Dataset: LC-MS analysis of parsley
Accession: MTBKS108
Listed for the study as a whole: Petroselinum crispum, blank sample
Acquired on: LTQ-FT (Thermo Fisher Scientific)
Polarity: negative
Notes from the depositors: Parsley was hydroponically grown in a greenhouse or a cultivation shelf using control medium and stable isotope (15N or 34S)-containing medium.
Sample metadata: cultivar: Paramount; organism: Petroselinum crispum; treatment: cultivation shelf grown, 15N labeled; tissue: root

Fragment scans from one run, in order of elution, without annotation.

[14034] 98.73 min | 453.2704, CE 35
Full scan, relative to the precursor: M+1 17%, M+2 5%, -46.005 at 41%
# m/z;Relative intensity
407.5374;29.5
408.3496;100.0
436.0286;8.3

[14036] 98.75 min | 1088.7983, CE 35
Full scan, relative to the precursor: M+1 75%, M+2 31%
# m/z;Relative intensity
712.7697;9.4
713.5291;15.6
758.2385;22.2
759.5768;17.2
786.9017;5.0
837.2844;9.4
951.3269;6.5
981.2053;14.1
1042.7026;64.1
1043.6041;100.0

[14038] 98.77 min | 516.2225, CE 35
# m/z;Relative intensity
259.8331;18.3
363.0757;32.6
370.3082;17.7
397.2731;13.2
444.0098;17.9
455.3230;16.1
469.2561;12.2
470.1716;96.8
471.8469;77.0
473.1363;34.8
478.0109;19.9
497.4155;92.4
498.2786;100.0
499.2206;24.9
500.5369;12.3
501.5571;64.2
512.2924;32.4
514.5494;22.1

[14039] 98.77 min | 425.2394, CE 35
# m/z;Relative intensity
245.9827;6.4
250.9731;13.5
277.2901;10.9
297.2241;6.0
327.4053;8.9
335.3961;8.2
345.2191;7.6
351.1774;5.8
363.4027;16.6
379.1179;67.7
380.1397;10.2
380.9654;17.5
389.0757;5.8
393.4144;5.1
397.2364;15.8
399.0679;5.8
407.2169;100.0
408.3313;9.9

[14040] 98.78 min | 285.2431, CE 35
# m/z;Relative intensity
239.2124;9.1
241.1559;8.1
267.0650;100.0
268.1250;20.5

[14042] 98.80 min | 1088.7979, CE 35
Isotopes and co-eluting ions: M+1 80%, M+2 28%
# m/z;Relative intensity
635.1294;6.7
712.7408;9.6
714.4947;8.8
758.5281;56.6
759.4227;11.5
1005.5907;5.2
1042.6313;66.7
1043.6256;100.0
1044.2725;4.7
1072.7002;5.7

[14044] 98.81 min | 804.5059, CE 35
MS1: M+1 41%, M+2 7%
# m/z;Relative intensity
759.5315;79.2
760.4945;100.0
778.1874;4.3
788.4787;7.3

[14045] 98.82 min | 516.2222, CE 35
# m/z;Relative intensity
231.0904;15.9
241.2547;13.9
284.0390;31.1
329.0388;20.0
344.2009;13.0
387.4040;21.8
426.4065;16.3
430.4879;24.1
446.3905;36.8
447.4670;39.1
470.3057;100.0
471.4056;18.0
472.2275;16.6
478.3724;13.5
497.5048;28.6
498.2487;64.2
499.3050;30.1
509.1885;38.4

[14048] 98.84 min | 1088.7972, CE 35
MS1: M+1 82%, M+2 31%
# m/z;Relative intensity
712.5111;10.9
757.7827;4.3
758.4443;36.9
759.5778;5.2
1042.6461;100.0
1043.7754;16.6

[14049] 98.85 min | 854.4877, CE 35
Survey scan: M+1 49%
# m/z;Relative intensity
478.2366;12.8
479.3391;4.8
524.2255;20.2
525.3236;7.0
758.4672;9.9
759.6479;5.8
808.4617;100.0
809.5123;73.1

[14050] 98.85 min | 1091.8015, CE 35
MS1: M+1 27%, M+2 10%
# m/z;Relative intensity
713.4021;6.0
714.6706;14.4
758.8922;15.7
759.8208;9.5
760.6594;14.5
859.9675;8.6
1044.7729;100.0
1045.7195;49.4

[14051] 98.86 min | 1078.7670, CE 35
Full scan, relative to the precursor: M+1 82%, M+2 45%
# m/z;Relative intensity
748.9228;20.4
749.6906;44.8
750.5685;100.0

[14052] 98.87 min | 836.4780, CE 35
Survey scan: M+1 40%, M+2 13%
# m/z;Relative intensity
789.9383;18.5
790.6489;100.0

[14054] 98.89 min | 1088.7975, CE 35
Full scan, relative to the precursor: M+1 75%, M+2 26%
# m/z;Relative intensity
604.0372;9.5
713.6678;5.9
759.6270;11.4
760.6071;18.8
790.7567;8.5
911.5925;4.5
1043.4965;35.1
1044.6298;100.0
1046.3918;4.9
1075.9318;4.1

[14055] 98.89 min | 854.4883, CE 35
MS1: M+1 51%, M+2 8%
# m/z;Relative intensity
478.1470;5.0
479.4429;5.7
524.1784;33.7
525.1622;9.6
759.5972;10.3
808.4913;100.0
809.5892;79.2

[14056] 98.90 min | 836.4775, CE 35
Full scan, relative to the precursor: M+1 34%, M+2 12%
# m/z;Relative intensity
790.5830;100.0

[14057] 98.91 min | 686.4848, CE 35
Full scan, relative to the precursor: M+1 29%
# m/z;Relative intensity
256.3047;17.9
279.2499;100.0
423.4899;14.2
424.3470;10.2
602.1546;7.3
625.2728;5.7
640.3038;5.0
642.2538;4.1
668.2678;26.5
669.4707;7.4

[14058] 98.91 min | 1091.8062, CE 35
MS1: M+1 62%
# m/z;Relative intensity
506.1882;4.8
517.2972;9.2
693.6561;7.2
715.6608;4.3
716.9128;9.4
743.2788;6.7
759.7321;29.8
761.2405;5.6
778.6303;7.4
825.5793;6.4
830.2878;5.1
1007.0316;19.1
1027.3230;11.2
1045.5933;100.0
1047.6993;7.6
1064.0249;4.5
1072.2537;11.2

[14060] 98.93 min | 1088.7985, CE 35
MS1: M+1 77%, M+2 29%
# m/z;Relative intensity
562.7852;4.4
712.7104;10.1
713.8020;11.0
714.8533;18.4
758.4745;20.9
759.4551;32.8
760.7121;12.4
919.8018;4.1
1043.7552;100.0
1044.8405;51.8
1071.5010;4.2
1072.6959;11.4

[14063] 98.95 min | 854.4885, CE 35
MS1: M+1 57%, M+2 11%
# m/z;Relative intensity
478.2883;12.0
524.1694;25.3
525.2723;7.4
758.4257;12.1
808.4065;100.0
809.3925;55.0

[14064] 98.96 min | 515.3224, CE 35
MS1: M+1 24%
# m/z;Relative intensity
287.3425;13.6
327.1906;26.9
331.3461;10.9
361.1353;14.6
387.1379;10.0
390.8969;10.4
409.3348;12.3
427.3558;13.4
459.5147;10.9
469.4495;97.7
471.3982;39.1
483.2780;10.1
485.4648;19.6
497.3508;100.0
501.2162;14.0
507.3177;9.3
509.1076;20.3
512.1305;11.4

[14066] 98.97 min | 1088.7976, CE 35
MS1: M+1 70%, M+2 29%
# m/z;Relative intensity
373.7746;4.5
712.3864;4.4
713.5706;14.4
714.7210;21.8
724.3607;4.1
758.5765;15.9
759.4813;40.9
760.4733;13.6
939.8085;5.8
965.2540;5.8
1043.6039;100.0
1044.6116;68.4
1046.5154;6.1

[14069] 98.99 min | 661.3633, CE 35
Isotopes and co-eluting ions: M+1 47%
# m/z;Relative intensity
335.3745;5.0
359.4343;6.8
363.3770;5.2
365.2656;5.1
371.2759;4.8
405.3915;10.6
423.5191;4.7
447.4356;16.8
449.4354;6.3
465.4513;26.1
487.5615;6.7
515.4599;7.9
573.5219;8.1
575.3555;6.8
599.5189;12.6
615.1180;6.0
617.5751;100.0
643.3596;9.7

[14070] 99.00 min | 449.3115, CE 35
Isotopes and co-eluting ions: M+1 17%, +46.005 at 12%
# m/z;Relative intensity
391.4485;7.8
403.4948;100.0
405.3254;8.9
407.3642;4.4
431.3680;37.5
432.3058;9.3
433.4450;11.6

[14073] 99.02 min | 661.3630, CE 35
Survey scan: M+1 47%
# m/z;Relative intensity
327.3257;4.5
337.1607;4.5
359.3850;5.6
363.2680;11.9
365.2315;5.4
405.3272;16.5
447.4999;16.7
449.3018;8.1
461.4949;6.0
465.3971;21.8
515.5264;5.6
533.4858;5.3
573.5468;9.0
575.3840;5.3
599.4725;16.3
615.2180;5.2
617.4597;100.0
643.5437;13.1

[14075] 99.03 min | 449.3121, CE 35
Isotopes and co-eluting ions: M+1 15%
# m/z;Relative intensity
194.9790;6.6
224.8792;5.5
357.2354;5.2
369.2995;7.1
372.9618;7.6
380.4464;6.2
387.3717;13.0
389.6792;24.5
391.3894;24.8
402.8951;15.6
404.4821;14.8
405.4413;24.6
406.2512;8.9
415.2657;5.1
416.8575;4.8
431.3746;100.0
432.3813;17.7
433.2934;27.0

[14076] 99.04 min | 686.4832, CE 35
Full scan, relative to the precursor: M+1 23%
# m/z;Relative intensity
279.2296;100.0
423.4575;12.3
625.3646;4.6
668.3038;14.7

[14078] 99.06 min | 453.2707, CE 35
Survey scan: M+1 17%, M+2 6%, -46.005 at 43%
# m/z;Relative intensity
407.3302;100.0

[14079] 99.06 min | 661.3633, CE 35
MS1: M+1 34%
# m/z;Relative intensity
335.1049;4.9
361.3735;4.6
363.2670;14.8
405.2834;13.2
447.4312;26.9
449.4631;7.9
461.4504;8.0
465.4581;29.4
487.4666;10.5
513.4767;7.3
515.5679;5.2
533.3724;7.9
573.5714;12.3
575.4838;5.9
599.5330;11.9
616.8602;11.9
617.5876;100.0
643.3594;4.8

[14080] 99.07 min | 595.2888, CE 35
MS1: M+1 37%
# m/z;Relative intensity
222.9433;28.7
241.0567;52.3
259.0796;8.5
279.2618;34.7
315.1646;100.0
333.0076;19.5
366.2019;4.0
531.3171;9.4
541.4431;6.8
549.2512;6.7
550.4374;10.9
551.5660;4.9
577.4832;43.7
578.5302;16.6
579.5104;14.3

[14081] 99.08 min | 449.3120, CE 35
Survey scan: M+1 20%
# m/z;Relative intensity
210.9860;4.5
389.3866;10.6
391.4347;11.7
403.4006;100.0
404.2818;6.1
405.2821;5.8
431.3586;46.7
432.4014;8.7
433.4269;4.7

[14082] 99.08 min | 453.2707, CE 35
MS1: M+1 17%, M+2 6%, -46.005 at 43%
# m/z;Relative intensity
407.3563;11.8
408.4478;100.0

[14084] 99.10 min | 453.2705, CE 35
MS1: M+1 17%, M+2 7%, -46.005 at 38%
# m/z;Relative intensity
407.3382;100.0

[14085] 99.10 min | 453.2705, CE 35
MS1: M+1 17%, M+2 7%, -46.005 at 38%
# m/z;Relative intensity
407.4001;20.4
408.4206;100.0

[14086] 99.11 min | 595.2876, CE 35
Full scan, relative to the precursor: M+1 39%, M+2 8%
# m/z;Relative intensity
223.0409;30.5
241.0701;54.8
315.1680;100.0
333.2784;5.3
387.4039;4.8
465.4748;4.2
522.8894;4.2
527.5134;4.3
531.2066;9.3
533.5076;7.4
550.4981;4.8
551.5175;9.2
576.6700;5.6
577.4651;21.5
578.4377;19.0
579.5804;13.2

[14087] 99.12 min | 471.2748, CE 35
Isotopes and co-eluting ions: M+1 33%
# m/z;Relative intensity
319.2096;100.0
426.3578;12.5
427.4154;27.1

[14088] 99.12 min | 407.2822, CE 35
# m/z;Relative intensity
389.3568;100.0

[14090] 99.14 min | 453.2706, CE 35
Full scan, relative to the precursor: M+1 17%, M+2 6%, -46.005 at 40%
# m/z;Relative intensity
407.3358;100.0
435.0614;4.6

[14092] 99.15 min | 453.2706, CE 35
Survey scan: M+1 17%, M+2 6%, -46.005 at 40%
# m/z;Relative intensity
407.4821;22.7
408.3688;100.0
435.3910;4.1
436.1542;4.5

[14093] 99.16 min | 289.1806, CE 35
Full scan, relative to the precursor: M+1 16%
# m/z;Relative intensity
123.0999;5.5
233.2297;100.0
245.2776;7.8
261.2948;12.8
271.1849;48.5

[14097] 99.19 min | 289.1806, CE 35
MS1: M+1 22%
# m/z;Relative intensity
123.0091;5.5
233.1725;100.0
245.2138;8.6
261.2976;12.9
271.1953;56.4

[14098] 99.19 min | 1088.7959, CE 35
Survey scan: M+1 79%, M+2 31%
# m/z;Relative intensity
712.5133;13.8
713.4386;18.7
758.5854;31.0
759.6049;19.9
788.7227;4.4
828.9000;4.1
951.5907;6.1
1042.7593;79.4
1043.7749;100.0
1045.6058;7.3
1062.8293;4.7
1071.1824;7.0

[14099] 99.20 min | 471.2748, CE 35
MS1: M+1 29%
# m/z;Relative intensity
319.2458;100.0
426.3786;14.4
427.3997;22.6
439.4413;4.8
452.3411;4.2
453.3454;4.6

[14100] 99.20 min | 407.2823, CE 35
# m/z;Relative intensity
389.3382;100.0

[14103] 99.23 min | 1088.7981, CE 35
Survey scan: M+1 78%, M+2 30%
# m/z;Relative intensity
712.8698;9.0
713.7351;17.0
740.5476;5.5
758.2239;22.2
759.6282;14.4
781.9021;5.6
791.5880;5.2
969.8551;4.8
988.3401;4.3
1042.6763;100.0
1043.7365;94.2
1071.4355;10.0

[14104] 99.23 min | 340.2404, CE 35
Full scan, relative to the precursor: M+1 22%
# m/z;Relative intensity
149.0125;100.0
182.9830;13.0
188.0272;13.8
189.0894;9.9
203.0117;11.0
256.2514;32.1
271.2991;15.5
321.3605;23.9
322.2982;14.4

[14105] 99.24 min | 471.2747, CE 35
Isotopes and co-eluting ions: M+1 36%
# m/z;Relative intensity
319.2096;100.0
426.2884;19.7
427.2953;22.9
453.4487;4.8

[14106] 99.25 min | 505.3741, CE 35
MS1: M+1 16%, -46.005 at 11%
# m/z;Relative intensity
415.3936;4.5
447.4134;6.5
459.4445;100.0
461.5293;8.2
487.4147;5.7

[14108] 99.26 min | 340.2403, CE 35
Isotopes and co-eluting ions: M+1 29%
# m/z;Relative intensity
148.9684;100.0
183.0556;9.1
188.0249;20.7
189.1464;10.7
203.0317;9.5
256.2411;21.1
271.3342;15.6
321.3108;22.3
322.2782;11.6

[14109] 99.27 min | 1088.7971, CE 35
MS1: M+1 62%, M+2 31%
# m/z;Relative intensity
712.4518;20.7
713.7167;6.7
741.5457;4.0
758.4240;38.4
759.4349;14.9
789.6371;5.1
1042.6292;47.9
1043.6272;100.0
1071.2665;5.4

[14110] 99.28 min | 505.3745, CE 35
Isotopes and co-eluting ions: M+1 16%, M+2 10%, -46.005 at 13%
# m/z;Relative intensity
459.4749;100.0
461.4697;7.7
487.4338;5.3

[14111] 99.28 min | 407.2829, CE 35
# m/z;Relative intensity
389.3391;100.0

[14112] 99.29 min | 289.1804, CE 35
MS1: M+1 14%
# m/z;Relative intensity
122.8866;6.5
233.1667;100.0
243.2041;4.8
245.3022;8.5
261.2562;13.9
271.1846;71.9

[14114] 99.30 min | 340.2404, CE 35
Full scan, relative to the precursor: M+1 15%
# m/z;Relative intensity
149.0110;100.0
183.0132;9.3
188.0475;20.6
189.0829;10.9
203.0537;9.0
256.1745;29.9
271.2905;17.7
321.3533;18.5
322.3708;9.7
325.2917;4.0

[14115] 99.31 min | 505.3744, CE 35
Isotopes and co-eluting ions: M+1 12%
# m/z;Relative intensity
459.5484;100.0
461.3283;7.5
487.3746;6.0

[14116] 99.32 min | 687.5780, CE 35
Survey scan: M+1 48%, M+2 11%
# m/z;Relative intensity
256.3188;5.8
257.1946;4.4
279.3210;14.9
280.2664;9.7
281.1844;12.5
587.1409;4.5
641.6867;100.0
670.4178;4.5

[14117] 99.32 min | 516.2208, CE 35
# m/z;Relative intensity
248.1515;11.5
264.8800;11.4
336.1508;15.6
363.1335;21.1
372.4611;12.4
389.2316;15.4
400.4766;19.0
404.2453;12.6
428.1126;17.1
452.3506;22.8
461.6562;21.6
470.3044;96.2
472.2941;31.2
480.7233;18.2
497.4719;26.7
498.1459;22.0
501.4412;100.0
506.7254;35.1

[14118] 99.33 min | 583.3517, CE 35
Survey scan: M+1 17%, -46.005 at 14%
# m/z;Relative intensity
295.1512;23.2
300.0576;13.8
372.1259;16.1
397.4859;16.9
423.7970;13.1
441.3353;24.5
451.2639;25.1
497.4218;20.2
503.4202;10.8
509.3019;100.0
519.3843;21.4
537.3638;31.9
538.6313;46.2
539.3282;56.9
540.4035;76.6
551.3268;26.2
551.9872;10.4
565.2442;97.7

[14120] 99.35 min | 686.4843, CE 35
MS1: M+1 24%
# m/z;Relative intensity
256.3204;9.0
279.2655;100.0
280.3283;44.1
423.1824;19.4
667.8273;6.6
668.5157;6.8
669.4617;9.7

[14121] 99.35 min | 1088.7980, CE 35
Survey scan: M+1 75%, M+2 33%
# m/z;Relative intensity
462.2691;7.2
649.7198;19.1
655.1752;8.2
710.5508;4.2
713.6542;23.5
714.6369;7.4
716.5238;7.1
731.4048;5.7
748.3251;11.7
758.2500;19.7
759.5017;40.5
986.6451;4.2
994.6149;6.5
1033.7375;10.6
1044.5054;100.0
1045.2583;23.2
1062.6885;25.3
1071.9729;30.1

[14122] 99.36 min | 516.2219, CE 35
# m/z;Relative intensity
186.0793;19.5
266.0813;18.3
291.1070;8.2
362.4247;20.4
368.2195;9.5
389.0646;15.6
436.7405;9.9
447.4080;22.9
448.4914;7.9
470.3774;67.6
471.2322;24.4
479.4913;8.7
484.3663;37.9
486.4706;8.3
488.4107;13.6
497.4538;100.0
499.2664;11.9
501.5858;21.8

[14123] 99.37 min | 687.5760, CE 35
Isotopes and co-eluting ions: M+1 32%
# m/z;Relative intensity
279.1783;6.3
280.2080;10.9
641.7194;100.0
643.1589;4.4
669.5158;9.8

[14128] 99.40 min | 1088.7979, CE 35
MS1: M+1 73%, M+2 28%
# m/z;Relative intensity
537.5447;7.3
650.0374;6.4
712.4868;20.6
713.7242;5.5
714.8345;22.9
748.6973;10.1
759.3683;56.1
760.6171;26.3
806.4218;13.2
931.5217;4.4
958.5856;7.7
984.3805;8.1
997.7650;4.2
1028.5469;5.8
1043.7135;68.0
1044.7758;100.0
1072.0557;4.2
1073.0657;4.0

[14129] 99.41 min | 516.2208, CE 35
# m/z;Relative intensity
182.1479;7.7
297.2125;11.5
332.3110;18.9
368.1008;9.8
428.2318;13.7
430.8613;7.0
461.3649;13.5
469.4875;11.5
470.3636;100.0
471.3882;9.4
472.4657;28.5
473.4990;11.9
475.5040;19.2
489.4064;19.8
497.8675;52.9
508.3611;9.4
511.2015;14.0
512.4249;7.7

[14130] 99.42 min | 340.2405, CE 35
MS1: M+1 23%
# m/z;Relative intensity
148.9287;100.0
150.1282;13.1
179.0019;6.3
188.0618;13.1
189.1518;12.2
203.1170;10.6
256.1490;23.6
257.1819;5.7
271.1959;15.4
297.2848;4.9
323.2674;8.5

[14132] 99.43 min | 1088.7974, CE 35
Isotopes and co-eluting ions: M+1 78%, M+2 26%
# m/z;Relative intensity
713.7133;5.4
758.6602;13.8
759.4807;30.8
760.3860;4.1
1043.6226;100.0
1044.8201;31.5

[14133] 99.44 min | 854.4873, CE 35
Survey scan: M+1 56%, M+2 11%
# m/z;Relative intensity
478.3322;6.6
524.2100;25.1
525.3114;4.5
758.4874;10.0
759.4667;5.1
808.4893;100.0
809.5511;55.0

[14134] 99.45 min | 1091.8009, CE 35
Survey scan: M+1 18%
# m/z;Relative intensity
620.0359;4.3
713.7532;5.1
714.4626;8.5
744.2900;5.7
758.4077;6.0
759.5613;15.1
760.6415;23.5
761.5424;7.1
989.5090;6.6
1043.5823;9.5
1044.6782;100.0
1045.7941;27.0
1072.0823;6.0
1073.4587;5.3
1074.3842;5.8

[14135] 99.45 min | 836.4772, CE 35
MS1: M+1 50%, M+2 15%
# m/z;Relative intensity
790.5250;100.0

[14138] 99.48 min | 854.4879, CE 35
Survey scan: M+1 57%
# m/z;Relative intensity
478.3353;6.8
524.1734;14.2
525.2806;8.2
759.1166;6.8
808.4150;44.1
809.5291;100.0

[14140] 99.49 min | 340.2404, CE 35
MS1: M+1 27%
# m/z;Relative intensity
148.9865;100.0
150.0588;18.0
179.0746;15.4
188.0474;23.9
189.1332;12.6
203.2246;7.5
256.2192;25.0
257.2449;10.2
271.1318;18.0
272.2684;8.5
323.3069;11.4
325.2657;4.9

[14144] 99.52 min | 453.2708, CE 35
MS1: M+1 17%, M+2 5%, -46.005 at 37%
# m/z;Relative intensity
407.3639;100.0

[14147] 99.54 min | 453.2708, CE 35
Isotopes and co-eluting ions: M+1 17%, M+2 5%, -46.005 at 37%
# m/z;Relative intensity
407.5013;10.5
408.3705;100.0

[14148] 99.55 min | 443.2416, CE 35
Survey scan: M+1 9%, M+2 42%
# m/z;Relative intensity
191.1133;7.3
239.1112;7.8
271.0350;12.1
315.3412;5.4
327.9168;5.3
331.1399;5.3
347.4081;9.7
353.2440;7.0
387.3543;100.0
388.2664;5.0
389.3997;13.8
396.8569;14.9
399.4679;45.4
407.4187;23.2
413.6866;16.2
415.4451;6.7
424.7182;17.3
425.4886;33.6
